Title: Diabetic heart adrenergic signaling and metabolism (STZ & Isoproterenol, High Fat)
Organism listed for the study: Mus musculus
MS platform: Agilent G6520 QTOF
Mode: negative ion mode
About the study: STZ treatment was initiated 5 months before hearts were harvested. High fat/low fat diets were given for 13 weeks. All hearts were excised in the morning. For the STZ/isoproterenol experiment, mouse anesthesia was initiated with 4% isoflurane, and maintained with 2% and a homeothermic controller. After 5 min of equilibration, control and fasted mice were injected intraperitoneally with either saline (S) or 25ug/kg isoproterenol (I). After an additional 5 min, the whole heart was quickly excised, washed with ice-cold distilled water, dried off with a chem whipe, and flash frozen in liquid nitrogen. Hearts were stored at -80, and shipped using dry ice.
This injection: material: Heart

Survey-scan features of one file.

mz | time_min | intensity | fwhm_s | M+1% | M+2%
392.292 | 8.64 | 1.1e3 | 64 | 36 | -
1122.016 | 8.64 | 8.8e2 | 44 | - | -
120.040 | 8.64 | 8.6e2 | 54 | - | -
519.114 | 8.68 | 9.3e2 | 51 | - | -
339.034 | 8.68 | 7.7e2 | 28 | - | -
176.901 | 8.69 | 1.0e3 | 16 | - | -
572.502 | 8.73 | 1.3e3 | 55 | - | -
347.093 | 8.74 | 7.8e2 | 25 | - | -
1122.026 | 8.74 | 7.3e2 | 11 | - | -
256.236 | 8.74 | 6.8e2 | 41 | - | -
286.905 | 8.82 | 1.1e3 | 15 | - | -
180.926 | 8.82 | 1.1e3 | 9 | - | -
329.291 | 8.82 | 8.2e2 | 16 | - | -
227.202 | 8.82 | 7.0e2 | 70 | - | -
174.060 | 8.87 | 9.7e2 | 195 | - | -
210.933 | 8.87 | 8.3e2 | 42 | - | -
327.030 | 8.89 | 1.2e3 | 36 | - | -
367.245 | 8.91 | 1.1e3 | 174 | - | -
134.973 | 8.91 | 9.3e2 | 42 | - | -
240.885 | 8.92 | 9.1e2 | 19 | - | -
235.003 | 8.92 | 8.3e2 | 12 | - | -
177.041 | 8.94 | 1.2e3 | 51 | - | -
291.099 | 8.94 | 7.9e2 | 8 | - | -
228.934 | 8.99 | 7.3e2 | 16 | - | -
263.007 | 9.06 | 8.3e2 | 22 | - | -
261.058 | 9.06 | 7.1e2 | 25 | - | -
938.004 | 9.09 | 8.2e2 | 75 | - | -
515.153 | 9.09 | 7.3e2 | 24 | - | -
306.857 | 9.11 | 7.1e2 | 8 | - | -
176.902 | 9.12 | 8.3e2 | 14 | - | -
304.858 | 9.14 | 1.3e3 | 68 | - | -
248.896 | 9.14 | 8.0e2 | 24 | - | -
235.001 | 9.16 | 1.2e3 | 66 | - | -
193.056 | 9.16 | 1.2e3 | 95 | - | -
444.134 | 9.17 | 1.2e3 | 34 | - | -
339.035 | 9.17 | 7.8e2 | 6 | - | -
465.141 | 9.19 | 9.1e2 | 12 | - | -
200.891 | 9.21 | 1.4e3 | 84 | - | -
316.066 | 9.21 | 7.4e2 | 10 | - | -
421.227 | 9.22 | 1.1e3 | 16 | - | -
156.955 | 9.24 | 7.7e2 | 22 | - | -
248.893 | 9.24 | 6.8e2 | 14 | - | -
599.233 | 9.26 | 9.0e2 | 85 | - | -
465.133 | 9.27 | 9.6e2 | 11 | - | -
152.940 | 9.29 | 1.0e3 | 68 | - | -
1010.004 | 9.29 | 7.1e2 | 60 | - | -
344.848 | 9.31 | 7.2e2 | 18 | - | -
290.065 | 9.32 | 7.2e2 | 19 | - | -
98.953 | 9.36 | 1.0e3 | 63 | - | -
421.231 | 9.36 | 8.1e2 | 10 | - | -
288.903 | 9.36 | 7.3e2 | 8 | - | -
198.959 | 9.37 | 1.2e3 | 36 | - | -
182.925 | 9.37 | 8.9e2 | 41 | - | -
339.037 | 9.37 | 6.8e2 | 6 | - | -
258.849 | 9.39 | 1.5e3 | 60 | - | -
136.934 | 9.39 | 1.4e3 | 72 | - | -
140.935 | 9.39 | 7.9e2 | 59 | - | -
202.055 | 9.44 | 7.2e2 | 48 | - | -
294.906 | 9.44 | 7.0e2 | 32 | - | -
173.959 | 9.44 | 7.0e2 | 62 | - | -
984.999 | 9.44 | 6.9e2 | 33 | - | -
248.898 | 9.47 | 8.0e2 | 9 | - | -
352.864 | 9.47 | 7.5e2 | 32 | - | -
327.028 | 9.50 | 1.4e3 | 42 | - | -
132.869 | 9.52 | 9.4e2 | 17 | - | -
444.136 | 9.52 | 8.4e2 | 18 | - | -
157.123 | 9.52 | 7.2e2 | 40 | - | -
275.105 | 9.55 | 1.1e3 | 19 | - | -
162.962 | 9.55 | 8.6e2 | 22 | - | -
286.904 | 9.57 | 1.5e3 | 48 | - | -
230.920 | 9.57 | 8.1e2 | 21 | - | -
240.882 | 9.59 | 1.2e3 | 60 | - | -
258.851 | 9.60 | 1.5e3 | 8 | - | -
174.061 | 9.62 | 1.1e3 | 26 | - | -
984.988 | 9.62 | 7.2e2 | 12 | - | -
347.095 | 9.64 | 8.4e2 | 29 | - | -
248.898 | 9.69 | 9.0e2 | 11 | - | -
248.974 | 9.70 | 1.4e3 | 184 | - | -
228.933 | 9.72 | 1.2e3 | 46 | - | -
134.972 | 9.72 | 8.7e2 | 64 | - | -
182.924 | 9.72 | 7.5e2 | 22 | - | -
177.043 | 9.74 | 1.0e3 | 19 | - | -
294.906 | 9.74 | 7.6e2 | 17 | - | -
444.135 | 9.75 | 1.1e3 | 53 | - | -
162.962 | 9.75 | 6.9e2 | 19 | - | -
433.297 | 9.77 | 7.4e2 | 5 | - | -
691.978 | 9.79 | 1.1e3 | 96 | - | -
392.293 | 9.79 | 8.3e2 | 23 | - | -
306.854 | 9.80 | 8.2e2 | 68 | - | -
181.000 | 9.80 | 7.2e2 | 14 | - | -
196.902 | 9.80 | 7.2e2 | 7 | - | -
388.133 | 9.80 | 6.8e2 | 14 | - | -
367.247 | 9.84 | 1.0e3 | 14 | - | -
248.894 | 9.84 | 9.1e2 | 14 | - | -
152.940 | 9.84 | 8.6e2 | 60 | - | -
234.999 | 9.84 | 7.9e2 | 12 | - | -
421.233 | 9.84 | 7.6e2 | 8 | 39 | -
316.065 | 9.84 | 7.2e2 | 28 | - | -
120.038 | 9.84 | 7.2e2 | 11 | - | -
174.956 | 9.87 | 7.5e2 | 25 | - | -
